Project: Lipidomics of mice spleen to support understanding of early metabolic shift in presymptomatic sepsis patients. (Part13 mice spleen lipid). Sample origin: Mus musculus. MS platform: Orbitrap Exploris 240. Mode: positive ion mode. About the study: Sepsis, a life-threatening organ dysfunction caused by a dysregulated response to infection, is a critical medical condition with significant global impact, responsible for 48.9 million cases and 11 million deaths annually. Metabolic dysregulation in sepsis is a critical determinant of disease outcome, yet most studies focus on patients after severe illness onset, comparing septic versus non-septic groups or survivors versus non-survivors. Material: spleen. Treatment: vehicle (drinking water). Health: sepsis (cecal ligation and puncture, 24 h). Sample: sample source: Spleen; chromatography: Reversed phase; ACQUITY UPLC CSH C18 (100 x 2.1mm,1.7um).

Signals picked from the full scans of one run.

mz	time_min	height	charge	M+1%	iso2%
712.514	4.83	1.2e6	-	-	-
288.922	4.85	3.3e5	-	-	-
838.560	4.86	2.2e6	1	50	13
376.313	4.86	1.3e6	2	41	-
913.197	4.86	8.0e5	1	80	44
573.126	4.86	5.0e5	1	56	-
821.535	4.86	4.2e5	-	-	-
751.620	4.87	2.1e6	1	51	14
613.164	4.87	5.6e5	-	-	-
828.554	4.87	3.9e5	1	54	-
856.305	4.87	2.7e5	-	-	-
588.454	4.88	4.1e5	-	-	-
608.465	4.89	3.4e5	-	-	-
628.195	4.90	7.0e5	-	-	-
783.110	4.92	2.2e6	1	65	60
745.154	4.93	3.3e6	-	-	-
746.155	4.93	2.6e6	1	74	38
804.227	4.93	8.2e5	-	-	-
818.240	4.93	6.9e5	1	78	66
806.223	4.93	6.2e5	1	42	18
764.271	4.93	2.9e5	-	-	-
704.212	4.94	1.3e6	1	44	18
805.227	4.94	7.1e5	-	-	-
788.196	4.94	6.0e5	1	58	-
703.215	4.95	1.6e6	-	-	-
645.476	4.96	8.7e5	2	80	-
696.483	4.96	6.5e5	1	53	-
801.161	4.96	5.4e5	1	74	58
730.245	4.96	5.3e5	1	70	50
864.232	4.96	5.3e5	3	116	-
865.233	4.96	4.3e5	-	-	-
865.577	4.96	3.3e5	-	-	-
752.546	4.97	7.9e5	1	59	34
430.653	4.98	3.7e5	3	101	-
519.139	5.01	3.0e6	1	46	31
503.108	5.01	1.4e6	1	51	34
624.255	5.01	4.7e5	1	55	36
596.223	5.01	3.8e5	-	-	-
686.181	5.03	3.2e5	-	-	-
878.570	5.05	2.1e6	1	53	16
818.243	5.06	5.7e5	1	78	75
912.197	5.07	5.5e5	1	77	71
804.554	5.08	9.4e5	1	54	19
866.232	5.09	3.9e5	-	-	-
850.178	5.09	3.1e5	1	82	63
940.228	5.09	3.0e5	1	72	68
566.213	5.10	1.1e6	1	52	35
429.373	5.10	9.3e5	1	41	-
973.165	5.10	8.4e5	1	87	49
822.147	5.10	8.2e5	1	72	65
469.365	5.10	4.2e5	-	-	-
675.544	5.10	3.1e5	1	46	-
972.164	5.11	8.3e5	-	-	-
1029.228	5.11	3.0e5	1	88	55
448.391	5.11	2.7e5	1	40	-
1028.227	5.11	2.7e5	-	-	-
840.575	5.14	9.4e5	1	46	18
595.137	5.15	7.3e5	1	54	38
700.253	5.15	3.7e5	1	57	-
814.559	5.16	8.8e5	1	54	13
366.373	5.16	4.3e5	1	26	-
684.455	5.16	2.8e5	1	51	23
535.170	5.17	1.5e6	1	55	31
552.197	5.17	8.2e5	1	49	24
517.160	5.17	2.8e5	1	38	23
778.538	5.18	7.9e5	1	54	-
672.454	5.18	4.1e5	1	49	-
788.543	5.19	4.9e5	1	47	-
900.560	5.19	2.9e5	1	57	29
926.249	5.20	1.1e6	1	87	79
678.507	5.22	3.6e5	-	-	-
650.470	5.23	4.3e5	1	46	-
707.112	5.26	4.5e5	-	-	-
708.112	5.26	3.3e5	-	-	-
728.230	5.26	2.8e5	1	56	-
669.155	5.27	2.8e6	1	67	47
714.214	5.27	4.9e5	1	70	60
914.682	5.27	2.6e5	-	-	-
780.554	5.29	1.3e6	1	44	12
767.135	5.30	3.1e6	-	-	-
818.242	5.30	2.6e6	1	81	60
768.136	5.30	2.5e6	-	-	-
776.196	5.30	3.9e5	-	-	-
769.134	5.31	1.9e6	1	46	23
745.154	5.31	1.1e6	1	65	58
673.168	5.31	6.4e5	-	-	-
788.196	5.31	6.2e5	1	77	-
730.245	5.31	3.6e5	-	-	-
777.196	5.31	3.2e5	-	-	-
701.559	5.32	2.1e6	1	51	12
674.166	5.32	4.9e5	1	48	32
462.147	5.33	1.9e6	1	37	26
446.121	5.33	4.8e5	-	-	-
612.200	5.34	3.4e6	1	56	43
773.532	5.34	8.4e5	1	46	-
447.118	5.34	2.7e5	1	43	-
790.559	5.35	2.1e6	1	45	17
615.198	5.35	5.7e5	1	39	-
795.515	5.35	3.8e5	1	52	-
300.145	5.35	3.6e5	-	-	-
755.521	5.35	2.9e5	-	-	-
337.274	5.35	2.7e5	-	-	-
804.553	5.37	2.5e6	1	50	15
808.512	5.37	1.8e6	1	52	-
927.251	5.40	6.9e5	1	90	56
426.430	5.40	4.9e5	-	-	-
684.256	5.40	4.6e5	1	65	-
806.263	5.40	3.4e5	-	-	-
876.550	5.40	3.3e5	-	-	-
810.520	5.40	2.9e5	-	-	-
726.305	5.41	1.1e6	1	63	48
203.086	5.41	5.4e5	-	-	-
268.979	5.41	2.7e5	-	-	-
752.538	5.41	2.7e5	-	-	-
355.070	5.42	2.4e6	1	25	20
712.292	5.42	1.7e6	1	60	63
704.523	5.42	1.3e6	-	-	-
445.120	5.42	1.2e6	-	-	-
691.172	5.42	1.2e6	1	64	47
671.182	5.42	1.1e6	-	-	-
926.249	5.42	7.1e5	-	-	-
955.244	5.42	4.9e5	-	-	-
578.127	5.42	4.7e5	1	59	-
611.364	5.42	4.7e5	-	-	-
933.125	5.42	3.9e5	1	91	86
805.265	5.42	3.7e5	-	-	-
940.229	5.43	1.6e6	1	77	72
684.454	5.43	1.3e6	1	55	12
968.260	5.43	1.1e6	1	87	84
672.179	5.43	9.4e5	-	-	-
956.243	5.43	5.7e5	1	50	-
711.268	5.43	4.0e5	-	-	-
554.176	5.43	3.9e5	-	-	-
612.371	5.43	3.8e5	-	-	-
918.152	5.43	2.7e5	1	85	-
371.101	5.44	1.3e6	1	29	-
577.126	5.44	7.4e5	-	-	-
697.253	5.44	6.0e5	-	-	-
299.062	5.44	5.0e5	-	-	-
818.282	5.44	3.3e5	1	58	-
834.293	5.44	3.0e5	-	-	-
1001.269	5.44	3.0e5	-	-	-
954.243	5.45	4.4e5	-	-	-
804.265	5.45	4.1e5	-	-	-
674.165	5.45	3.3e5	-	-	-
1000.268	5.45	2.7e5	-	-	-
716.229	5.46	2.6e6	1	62	45
728.523	5.46	4.4e5	1	47	-
745.261	5.46	3.8e5	1	72	-
1002.268	5.46	3.3e5	1	60	-
705.525	5.47	3.5e5	-	-	-
744.260	5.48	4.7e5	-	-	-
880.584	5.49	4.9e5	1	59	21
837.621	5.52	6.8e5	1	44	17
419.314	5.52	3.7e5	-	-	-
876.560	5.53	2.8e6	1	54	16
859.533	5.53	6.7e5	1	54	16
834.528	5.53	4.4e5	1	54	18
599.503	5.53	4.0e5	1	37	-
1028.226	5.53	3.6e5	1	94	79
972.164	5.54	5.2e5	1	95	86
881.515	5.54	4.4e5	1	49	16
741.195	5.54	3.4e5	-	-	-
833.297	5.54	3.1e5	-	-	-
727.143	5.54	2.6e5	-	-	-
754.538	5.55	2.8e6	1	51	16
804.226	5.55	2.5e6	1	72	56
818.242	5.55	2.2e6	1	76	58
745.154	5.55	1.0e6	1	74	61
783.110	5.56	1.7e6	1	75	64
767.136	5.56	1.6e6	1	66	55
517.903	5.56	1.6e6	2	63	-
1034.798	5.57	4.1e5	1	70	31
650.470	5.63	3.3e5	1	50	20
788.269	5.64	1.0e6	1	71	55
926.252	5.64	4.7e5	1	85	87
516.426	5.66	9.5e5	1	33	7
572.489	5.66	4.4e5	1	38	-
521.381	5.66	4.2e5	1	34	-
933.127	5.67	6.9e5	1	85	92
877.160	5.67	5.9e5	1	70	69
917.149	5.67	5.3e5	1	86	86
537.355	5.67	3.5e5	1	35	-
672.166	5.67	3.1e5	1	65	-
558.473	5.67	2.9e5	1	32	-
968.260	5.68	2.5e6	1	87	79
954.244	5.68	1.1e6	1	85	73
640.232	5.69	5.6e5	1	63	57
544.457	5.69	5.1e5	1	36	-
625.519	5.69	2.8e5	1	54	-
726.531	5.70	8.6e5	1	39	-
885.549	5.70	4.7e5	1	52	18
805.266	5.70	3.1e5	-	-	-
907.531	5.70	3.1e5	1	45	-
754.564	5.71	2.4e6	1	51	13
902.575	5.71	2.3e6	1	53	18
698.499	5.71	1.7e6	1	48	14
852.554	5.71	6.1e5	1	48	-
740.547	5.71	3.8e5	1	48	-
531.408	5.72	3.2e5	1	32	-
762.507	5.73	6.9e5	1	51	16
812.523	5.74	1.2e6	1	49	16
822.147	5.74	4.5e5	1	76	61
765.179	5.74	3.7e5	-	-	-
784.513	5.76	2.7e6	1	46	16
202.078	5.76	1.8e6	1	16	-
714.214	5.76	1.7e6	1	59	50
864.231	5.76	1.6e6	1	78	58
878.251	5.76	4.8e5	1	84	84
728.231	5.76	4.5e5	1	65	43
687.245	5.76	3.3e5	-	-	-
203.086	5.76	3.3e5	-	-	-
671.157	5.76	3.1e5	-	-	-
802.535	5.76	3.1e5	1	52	-
840.574	5.76	2.6e5	1	46	-
801.161	5.77	9.0e5	1	68	59
857.129	5.77	4.3e5	-	-	-
858.130	5.77	4.0e5	1	84	56
804.553	5.80	6.2e5	1	52	-
669.156	5.80	5.2e5	1	54	-
954.244	5.83	1.6e6	1	89	77
933.127	5.83	9.6e5	1	92	88
939.211	5.83	3.6e5	-	-	-
910.219	5.83	3.3e5	-	-	-
911.219	5.83	3.2e5	-	-	-
790.576	5.83	3.0e5	1	65	-
938.210	5.83	2.8e5	-	-	-
917.150	5.84	7.0e5	-	-	-
918.146	5.84	6.9e5	1	77	48
877.160	5.84	4.8e5	-	-	-
878.161	5.84	4.6e5	1	71	54
914.545	5.84	2.8e5	1	65	40
788.269	5.85	6.2e5	1	69	49
811.531	5.85	3.8e5	-	-	-
689.560	5.87	1.4e6	1	48	10
640.232	5.87	4.0e5	1	53	41
519.138	5.87	2.8e5	-	-	-
445.120	5.88	1.7e6	1	33	23
355.070	5.88	9.1e5	1	24	21
647.144	5.88	8.8e5	1	65	48
668.263	5.88	7.5e5	1	55	-
631.172	5.88	3.3e5	1	54	30
627.284	5.89	4.1e5	1	54	-
627.148	5.89	3.8e5	-	-	-
627.162	5.89	3.5e5	-	-	-
878.575	5.91	3.9e5	1	59	-
832.295	5.91	3.7e5	1	64	57
818.282	5.91	3.2e5	1	59	-
810.528	5.92	7.4e5	-	-	-
368.389	5.92	3.8e5	1	25	-
517.902	5.93	4.9e5	2	72	-
793.558	5.93	2.8e5	-	-	-
760.512	5.95	1.1e6	1	46	-
790.212	5.96	3.5e6	1	74	65
793.211	5.96	9.5e5	1	54	17
818.241	5.96	8.0e5	1	75	67
804.226	5.97	1.2e6	1	70	56
783.110	5.97	9.6e5	1	74	70
745.154	5.97	5.4e5	1	68	68
767.135	5.97	3.9e5	1	64	56
778.536	5.97	2.7e5	-	-	-
670.242	6.00	1.6e6	1	64	45
577.127	6.00	4.2e5	-	-	-
698.274	6.00	3.8e5	1	67	43
692.523	6.00	3.3e5	1	43	25
578.127	6.00	2.7e5	1	54	-
972.164	6.02	6.0e5	1	88	76
1028.226	6.03	3.3e5	1	94	94
856.585	6.07	1.3e6	1	60	-
745.262	6.08	5.5e5	-	-	-
731.246	6.08	4.8e5	1	71	-
595.136	6.09	3.7e6	1	51	45
788.522	6.09	3.3e6	1	58	15
723.143	6.09	1.4e6	1	65	62
828.552	6.09	1.2e6	-	-	-
297.082	6.13	1.0e6	-	-	-
877.261	6.14	3.7e6	-	-	-
227.022	6.14	1.1e6	-	-	-
285.010	6.15	3.4e6	-	-	-
864.266	6.15	3.1e6	1	67	-
225.043	6.15	2.3e6	-	-	-
213.065	6.15	1.4e6	-	-	-
223.064	6.15	1.3e6	-	-	-
901.261	6.15	1.3e6	-	-	-
212.810	6.15	1.2e6	-	-	-
857.202	6.16	3.4e6	1	44	-
308.026	6.16	2.7e6	-	-	-
212.816	6.16	1.8e6	-	-	-
915.193	6.16	1.5e6	-	-	-
835.230	6.16	1.3e6	-	-	-
213.060	6.16	1.2e6	-	-	-
389.112	6.16	1.0e6	-	-	-
268.978	6.17	3.5e6	-	-	-
445.120	6.17	3.1e6	1	27	-
429.089	6.17	2.7e6	1	38	-
212.566	6.17	2.6e6	-	-	-
853.336	6.17	2.2e6	-	-	-
227.451	6.17	1.5e6	-	-	-
281.051	6.17	1.4e6	-	-	-
248.059	6.17	9.5e5	-	-	-
371.101	6.18	3.1e6	1	40	-
866.266	6.18	1.9e6	-	-	-
213.315	6.18	8.6e5	-	-	-
832.585	6.19	2.0e6	1	51	-
564.251	6.26	2.4e6	1	49	35
519.139	6.26	1.7e6	-	-	-
520.140	6.26	9.9e5	1	50	-
718.538	6.26	8.8e5	-	-	-
654.247	6.26	5.0e5	-	-	-
655.247	6.26	3.9e5	1	67	-
669.155	6.26	3.2e5	1	55	-
609.189	6.27	1.1e6	1	59	44
376.296	6.27	5.4e5	-	-	-
282.905	6.27	3.3e5	-	-	-
582.473	6.28	2.9e6	1	35	-
751.583	6.28	7.6e5	1	45	-
707.169	6.29	1.8e6	-	-	-
769.140	6.29	3.9e5	1	76	46
780.230	6.29	3.0e5	-	-	-
655.195	6.30	3.6e5	1	55	-
579.106	6.31	1.5e6	1	45	28
708.170	6.31	1.4e6	-	-	-
563.074	6.31	1.3e6	-	-	-
758.276	6.31	1.1e6	1	73	54
709.169	6.31	1.0e6	1	52	21
564.075	6.31	8.4e5	1	51	-
728.231	6.31	7.5e5	-	-	-
729.231	6.31	6.3e5	-	-	-
716.229	6.31	5.2e5	1	60	53
727.234	6.31	4.9e5	-	-	-
475.003	6.32	4.1e5	1	44	-
805.555	6.33	5.1e5	-	-	-
890.575	6.33	3.3e5	-	-	-
844.153	6.33	3.0e5	-	-	-
819.172	6.34	2.0e6	-	-	-
820.173	6.34	1.9e6	1	74	40
681.472	6.34	1.1e6	1	42	15
801.161	6.34	7.3e5	1	66	68
841.154	6.34	7.2e5	-	-	-
912.197	6.35	2.5e6	1	90	74
739.526	6.35	6.0e5	-	-	-
857.129	6.35	5.9e5	-	-	-
858.130	6.35	5.2e5	1	80	50
729.122	6.35	4.7e5	1	59	61
724.515	6.35	3.1e5	1	63	-
810.601	6.35	2.8e5	-	-	-
726.530	6.37	2.5e6	1	40	15
864.228	6.37	2.4e6	1	73	70
768.553	6.37	2.4e6	1	49	14
740.548	6.37	1.3e6	1	52	14
804.551	6.37	1.0e6	-	-	-
968.260	6.37	9.4e5	1	77	64
940.229	6.37	7.9e5	1	80	84
878.241	6.37	6.5e5	1	77	89
843.153	6.37	5.2e5	-	-	-
954.242	6.37	3.5e5	1	91	79
842.154	6.38	5.5e5	-	-	-
752.886	6.38	2.8e5	-	-	-
730.209	6.39	2.7e5	-	-	-
986.216	6.41	7.1e5	1	100	96
648.254	6.41	3.1e5	1	52	45
450.431	6.42	9.1e5	1	30	-
786.528	6.42	3.8e5	1	52	-
714.507	6.42	3.6e5	1	46	-
522.150	6.45	1.8e6	1	47	29
856.585	6.45	6.3e5	1	53	-
654.247	6.45	5.3e5	1	59	47
560.903	6.45	3.3e5	2	67	-
788.232	6.46	3.7e5	1	74	55
760.201	6.47	2.9e6	1	74	58
892.258	6.49	8.7e5	1	80	72
519.139	6.49	5.3e5	-	-	-
743.174	6.49	3.2e5	1	60	-
630.215	6.50	4.8e5	1	30	-
239.149	6.51	2.8e5	-	-	-
717.230	6.52	7.8e5	-	-	-
871.569	6.52	7.6e5	1	43	-
670.240	6.52	5.3e5	1	58	-
888.595	6.52	3.6e5	-	-	-
203.086	6.53	1.0e6	-	-	-
593.158	6.53	9.2e5	1	61	-
684.203	6.54	5.8e5	-	-	-
475.003	6.55	1.4e6	1	44	34
749.258	6.55	4.5e5	-	-	-
523.098	6.55	4.3e5	-	-	-
791.122	6.55	3.8e5	1	66	-
359.029	6.55	3.0e5	-	-	-
798.157	6.55	2.8e5	-	-	-
728.230	6.56	3.4e6	1	70	-
579.106	6.56	3.2e6	1	58	37
655.195	6.56	1.8e6	1	55	37
612.164	6.56	1.0e6	1	54	38
747.220	6.56	3.9e5	-	-	-
746.222	6.56	3.7e5	-	-	-
672.241	6.56	2.8e5	-	-	-
716.229	6.57	1.5e6	-	-	-
769.140	6.57	1.1e6	1	63	61
703.150	6.57	8.7e5	1	65	-
727.234	6.57	6.9e5	-	-	-
376.396	6.58	6.3e5	-	-	-
